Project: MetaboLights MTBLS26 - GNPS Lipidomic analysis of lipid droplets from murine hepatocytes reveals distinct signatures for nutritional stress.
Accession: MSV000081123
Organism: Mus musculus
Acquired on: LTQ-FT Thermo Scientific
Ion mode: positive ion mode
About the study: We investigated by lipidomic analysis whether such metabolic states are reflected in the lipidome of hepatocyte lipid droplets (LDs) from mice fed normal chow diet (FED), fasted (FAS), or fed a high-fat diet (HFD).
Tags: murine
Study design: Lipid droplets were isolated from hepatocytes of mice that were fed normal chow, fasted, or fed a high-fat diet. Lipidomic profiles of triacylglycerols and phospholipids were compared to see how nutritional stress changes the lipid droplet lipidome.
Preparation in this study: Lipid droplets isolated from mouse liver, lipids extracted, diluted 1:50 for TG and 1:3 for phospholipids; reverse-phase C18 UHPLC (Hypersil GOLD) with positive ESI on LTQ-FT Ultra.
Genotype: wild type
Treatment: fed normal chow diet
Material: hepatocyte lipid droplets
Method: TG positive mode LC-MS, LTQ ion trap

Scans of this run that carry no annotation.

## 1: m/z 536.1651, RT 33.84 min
• 281.006/55
• 298.742/3
• 502.830/43
• 518.772/100

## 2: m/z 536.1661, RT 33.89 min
• 281.049/51
• 298.770/5
• 502.836/42
• 518.810/100

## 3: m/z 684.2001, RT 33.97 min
• 266.945/5
• 341.014/35
• 355.083/22
• 428.932/100
• 445.012/7

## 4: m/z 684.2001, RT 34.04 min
• 266.933/7
• 340.988/33
• 355.133/16
• 428.954/100

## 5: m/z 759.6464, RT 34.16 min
• 252.140/5
• 267.137/5
• 268.050/7
• 281.129/54
• 282.053/100
• 300.319/8
• 341.048/41
• 341.978/19
• 415.141/5
• 415.681/6
• 429.145/20
• 429.827/20
• 502.990/33
• 503.919/65
• 649.737/11
• 691.038/8
• 691.690/8
• 699.045/9

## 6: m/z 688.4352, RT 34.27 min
• 341.872/14
• 343.091/37
• 363.000/7
• 429.154/89
• 430.014/39
• 431.162/100
• 432.039/14
• 433.090/70
• 448.818/6
• 499.582/14
• 510.545/6
• 527.918/26
• 603.091/6
• 619.636/5
• 620.423/41
• 654.689/16
• 659.417/21
• 670.619/33

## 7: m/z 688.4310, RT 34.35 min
• 283.218/8
• 341.091/3
• 343.230/12
• 344.000/3
• 357.059/18
• 359.043/6
• 428.864/6
• 431.057/100
• 431.866/10
• 433.016/19
• 448.869/6
• 460.818/4
• 619.740/19
• 620.731/12
• 628.584/8

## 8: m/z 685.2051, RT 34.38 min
• 221.187/6
• 324.981/3
• 341.006/31
• 341.991/26
• 355.056/13
• 356.046/17
• 428.961/67
• 429.960/100
• 445.894/3
• 667.637/7

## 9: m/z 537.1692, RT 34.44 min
• 281.012/19
• 282.100/27
• 504.008/37
• 519.769/100

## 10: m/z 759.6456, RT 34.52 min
• 250.951/7
• 265.129/7
• 266.861/8
• 281.111/100
• 282.128/67
• 299.863/9
• 341.043/33
• 342.089/10
• 355.096/11
• 356.079/13
• 416.099/12
• 428.998/18
• 430.012/16
• 503.038/6
• 503.769/30
• 581.235/7
• 741.000/3
• 741.943/7

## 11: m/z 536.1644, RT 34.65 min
• 281.020/56
• 502.800/35
• 518.697/100
• 519.254/13

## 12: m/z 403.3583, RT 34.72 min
• 226.952/11
• 250.995/13
• 255.046/5
• 258.040/6
• 266.828/8
• 275.130/3
• 320.800/8
• 328.813/18
• 333.323/3
• 334.847/100
• 340.763/5
• 356.999/16
• 382.819/6
• 384.682/9
• 385.214/20
• 386.088/19

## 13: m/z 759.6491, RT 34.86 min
• 265.091/3
• 281.010/100
• 282.060/73
• 326.368/9
• 341.056/22
• 341.998/18
• 355.102/17
• 428.946/13
• 430.142/21
• 502.894/38
• 503.897/62
• 623.594/6
• 651.590/7
• 742.056/9

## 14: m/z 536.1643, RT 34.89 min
• 221.093/4
• 281.004/51
• 502.238/3
• 502.870/29
• 518.766/100

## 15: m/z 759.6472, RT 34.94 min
• 221.138/4
• 264.867/5
• 280.959/100
• 282.089/61
• 341.085/8
• 342.059/16
• 355.227/6
• 430.040/4
• 502.959/22
• 503.945/41
• 554.860/4
• 691.645/13
• 741.682/22

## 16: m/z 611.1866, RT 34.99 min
• 221.120/6
• 222.144/3
• 267.059/9
• 268.005/4
• 281.147/6
• 281.995/8
• 355.008/71
• 355.974/100
• 370.973/3
• 372.072/10

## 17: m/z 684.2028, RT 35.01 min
• 221.181/3
• 281.001/4
• 324.958/3
• 340.962/32
• 354.963/20
• 358.808/3
• 428.974/100

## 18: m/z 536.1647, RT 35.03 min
• 221.081/4
• 280.975/52
• 298.850/6
• 502.850/39
• 518.752/100
